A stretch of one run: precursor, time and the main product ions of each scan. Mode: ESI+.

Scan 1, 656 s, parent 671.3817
mz	671.383	485.295	165.128	283.259	623.425	88.045	500.969	655.497	646.424	376.986	636.140	210.106	601.675	413.294
Intensity	100	13	10	9	9	8	8	8	8	8	8	7	7	7

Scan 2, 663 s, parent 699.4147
mz	699.414	682.567	387.240	232.196	255.126	433.151	184.075	364.266	284.810	209.047	261.175	696.556	680.424	487.311
Intensity	100	12	11	10	10	10	10	10	9	9	9	9	9	9

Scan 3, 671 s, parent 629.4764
mz	629.474	164.927	257.239	375.256	319.238	615.416	245.101	266.285	575.357	176.065	181.959	147.068	389.266	618.714
Intensity	100	21	19	19	19	18	18	18	18	17	17	16	16	16

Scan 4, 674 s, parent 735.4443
mz	184.073	497.277	498.292	733.532	452.945	261.182	270.954	195.157	185.081	429.300	309.280	393.300	195.135	242.278
Intensity	100	34	18	16	16	16	14	13	13	13	12	12	12	11

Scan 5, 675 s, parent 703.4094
mz	671.380	672.384	645.371	703.416	685.406	646.364	483.228	339.291	647.352	701.425	701.549	673.386	564.377	389.258
Intensity	100	36	32	24	22	19	17	14	13	13	12	11	11	9

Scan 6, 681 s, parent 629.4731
mz	629.474	627.366	317.214	269.245	247.131	459.125	164.004	396.983	297.276	242.278	266.324	374.224	626.347	626.426
Intensity	100	17	16	15	14	14	14	13	13	13	13	13	13	12

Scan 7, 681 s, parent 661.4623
mz	661.460	601.447	658.505	226.080	549.334	172.043	456.743	594.510	603.447	81.073	377.189	372.254	225.076	432.998
Intensity	100	34	34	30	19	17	16	16	15	15	15	14	14	14

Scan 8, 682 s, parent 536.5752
mz	536.575	282.280	281.296	299.306	371.170	99.081	415.337	285.344	492.551	444.806	534.562	258.075	275.171	479.310
Intensity	100	42	28	19	18	18	18	16	15	15	15	15	15	14

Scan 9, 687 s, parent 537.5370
mz	282.279	284.293	281.053	299.064	216.926	149.049	283.285	489.812	411.264	95.085	242.953	256.261	299.307	336.803
Intensity	100	31	27	24	21	17	14	14	14	14	14	14	14	14

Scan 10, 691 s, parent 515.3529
mz	515.354	199.112	290.962	469.315	191.181	184.985	218.995	397.410	149.098	253.142	318.790	471.245	403.269	479.144
Intensity	100	15	14	14	13	13	12	12	12	11	10	10	10	10

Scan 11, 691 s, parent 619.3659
mz	619.367	540.003	573.370	561.307	585.351	496.269	562.626	186.130	354.855	282.273	221.009	234.976	329.964	451.000
Intensity	100	29	20	15	15	15	15	14	14	14	14	13	13	13

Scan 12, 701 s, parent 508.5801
mz	508.582	469.384	287.174	104.971	448.299	257.309	115.070	108.081	398.473	249.154	464.426	198.227	283.261	306.810
Intensity	100	18	17	16	15	15	13	13	13	13	13	13	13	13

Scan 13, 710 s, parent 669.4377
mz	669.438	667.571	206.140	221.133	666.547	299.133	399.232	339.203	470.068	624.572	500.356	418.247	261.171	609.233
Intensity	100	10	9	8	8	8	7	7	7	7	7	7	6	6

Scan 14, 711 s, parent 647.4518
mz	608.419	609.420	576.499	536.340	577.497	592.402	591.400	537.347	381.089	377.230	421.383	535.329	610.447	578.518
Intensity	100	51	40	29	20	19	18	14	13	13	13	12	12	11

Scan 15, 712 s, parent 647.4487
mz	608.417	535.334	576.498	609.421	591.387	592.398	610.427	644.386	577.489	593.408	282.283	492.997	578.505	458.295
Intensity	100	74	49	46	35	31	22	17	16	13	13	13	12	12

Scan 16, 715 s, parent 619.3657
mz	619.363	573.356	617.515	501.490	574.351	153.061	315.142	577.567	169.122	174.978	331.971	616.496	509.283	616.669
Intensity	100	22	17	16	14	13	13	13	12	12	11	11	11	11

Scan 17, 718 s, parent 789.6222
mz	184.074	786.039	77.006	589.404	185.078	121.103	166.060	137.939	610.534	787.605	157.122	107.968	265.164	600.975
Intensity	100	18	14	14	14	14	13	13	12	12	11	11	11	10

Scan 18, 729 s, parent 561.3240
mz	559.381	559.511	561.326	515.320	90.977	308.289	559.580	106.968	327.329	536.365	263.196	256.264	185.120	539.288
Intensity	100	91	56	27	20	19	19	17	16	16	15	15	13	13

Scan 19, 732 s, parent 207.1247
mz	150.069	134.100	160.095	107.077	146.099	124.092	163.071	152.187	149.110	162.138
Intensity	100	14	13	11	10	9	9	9	6	6

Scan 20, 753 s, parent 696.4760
mz	560.502	561.502	562.510	303.678	117.092	312.308	211.162	616.975	498.357	573.352	344.887	636.612	264.262	310.152
Intensity	100	42	20	12	11	10	10	10	10	9	9	8	8	8

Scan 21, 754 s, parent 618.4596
mz	560.501	561.507	80.949	615.579	264.281	221.142	226.982	616.607	582.868	335.243	340.365	412.208	515.999	350.249
Intensity	100	48	26	22	15	13	12	12	11	11	11	10	10	9

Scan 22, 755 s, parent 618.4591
mz	560.500	561.506	615.578	559.016	139.073	539.995	562.514	563.508	616.531	264.270	345.962	573.358	575.973	80.950
Intensity	100	32	12	10	10	10	8	8	8	7	7	7	7	7

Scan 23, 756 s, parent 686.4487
mz	560.498	561.501	562.513	362.929	200.137	208.889	375.880	459.283	87.048	465.755	642.560	613.489	111.117	218.924
Intensity	100	30	12	10	9	8	8	8	8	8	8	7	7	7

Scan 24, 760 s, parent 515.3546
mz	515.354	283.268	447.146	513.493	256.268	471.258	143.020	100.076	200.888	218.915	374.197	102.093	127.112	285.267
Intensity	100	14	14	13	13	12	12	12	12	11	11	10	10	10

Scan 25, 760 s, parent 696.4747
mz	560.502	561.509	157.123	210.086	183.146	522.953	533.065	87.045	562.504	88.053	233.121	200.124	437.792	560.440
Intensity	100	63	16	15	13	13	13	13	13	12	12	12	12	12

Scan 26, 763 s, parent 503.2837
mz	503.280	457.277	501.378	264.265	411.276	501.349	90.979	255.161	217.102	148.027	323.086	386.979	437.236	500.476
Intensity	100	24	22	21	19	19	17	17	14	14	14	14	14	14

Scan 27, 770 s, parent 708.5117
mz	551.329	607.393	663.452	495.267	552.332	608.391	664.451	496.260	609.393	440.207	639.506	665.463	553.331	705.426
Intensity	100	87	65	35	31	26	24	21	16	15	15	14	12	11

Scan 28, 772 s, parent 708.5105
mz	551.329	607.392	495.265	663.457	552.332	608.393	664.454	496.269	609.400	687.463	553.333	706.429	233.045	439.203
Intensity	100	97	78	50	49	44	37	20	16	14	14	10	9	8

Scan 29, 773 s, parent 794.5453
mz	607.388	130.161	664.451	663.449	551.329	608.390	665.448	495.258	132.103	663.525	609.404	496.265	130.071	130.094
Intensity	100	86	71	53	36	36	22	21	19	17	15	14	13	13

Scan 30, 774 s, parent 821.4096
mz	685.437	686.433	156.143	155.129	157.178	761.563	639.605	90.975	185.088	156.103	627.179	701.418	687.447	158.019
Intensity	100	36	11	10	9	9	9	8	8	8	8	8	7	7

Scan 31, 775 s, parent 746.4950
mz	685.442	551.325	686.445	184.077	608.397	607.396	664.458	688.437	495.274	553.337	80.951	84.085	80.051	131.038
Intensity	100	53	52	46	36	28	24	22	17	15	14	14	14	14

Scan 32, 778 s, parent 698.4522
mz	157.118	669.461	288.192	664.454	204.127	536.827	200.120	644.233	661.441	261.175	665.455	277.167	633.166	698.446
Intensity	100	94	87	87	84	84	78	78	78	76	73	70	70	69

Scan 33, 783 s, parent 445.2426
mz	445.242	399.235	443.343	299.140	191.143	135.010	139.043	120.005	368.032	353.228	242.934	329.145	423.042	312.301
Intensity	100	19	17	15	15	13	12	12	11	10	9	9	9	9

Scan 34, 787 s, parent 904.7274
mz	242.286	243.289	663.452	664.448	609.398	607.384	185.196	525.315	608.386	902.595	242.191	360.098	666.466	778.505
Intensity	100	42	34	23	20	17	14	14	14	14	14	14	14	14

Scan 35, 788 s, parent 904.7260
mz	242.284	663.455	243.289	244.160	607.384	817.558	607.420	664.460	145.091	198.240	608.512	176.013	141.056	203.125
Intensity	100	20	18	15	12	12	12	9	9	9	8	8	8	8

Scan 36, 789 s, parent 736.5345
mz	184.075	226.952	185.084	177.112	577.524	734.566	394.361	141.134	362.921	663.421	364.889	135.006	98.984	576.498
Intensity	100	21	18	15	15	14	13	12	12	12	11	11	11	11

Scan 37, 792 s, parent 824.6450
mz	184.074	165.114	762.551	185.078	163.098	822.613	756.559	226.955	824.646	158.101	821.527	135.008	420.885	216.920
Intensity	100	34	18	15	15	13	12	12	11	11	11	10	10	9

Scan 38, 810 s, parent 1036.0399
mz	943.986	944.989	845.482	571.140	840.864	416.358	921.573	971.577	902.298	223.055	799.290	571.325	734.286	798.857
Intensity	100	19	16	15	15	14	14	13	13	13	12	12	12	12

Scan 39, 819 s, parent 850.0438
mz	808.002	616.268	664.843	149.017	189.043	329.989	177.106	193.998	273.877	115.959	705.133	810.000	185.128	633.150
Intensity	100	18	17	17	17	17	16	16	15	15	15	15	15	14

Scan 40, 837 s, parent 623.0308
mz	623.033	540.004	477.991	413.974	415.971	558.014	269.937	475.990	331.957	326.661	257.953	620.936	291.946	84.081
Intensity	100	96	47	35	33	30	29	26	25	24	21	20	20	19

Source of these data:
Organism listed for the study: Homo sapiens
Acquired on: maXis
Preparation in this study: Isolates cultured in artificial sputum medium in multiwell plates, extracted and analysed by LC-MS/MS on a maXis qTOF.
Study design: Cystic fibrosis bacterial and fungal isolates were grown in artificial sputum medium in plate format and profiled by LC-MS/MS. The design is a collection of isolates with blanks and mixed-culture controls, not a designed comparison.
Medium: artificial sputum medium
Material: culture
Data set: CF Strains ASM Media
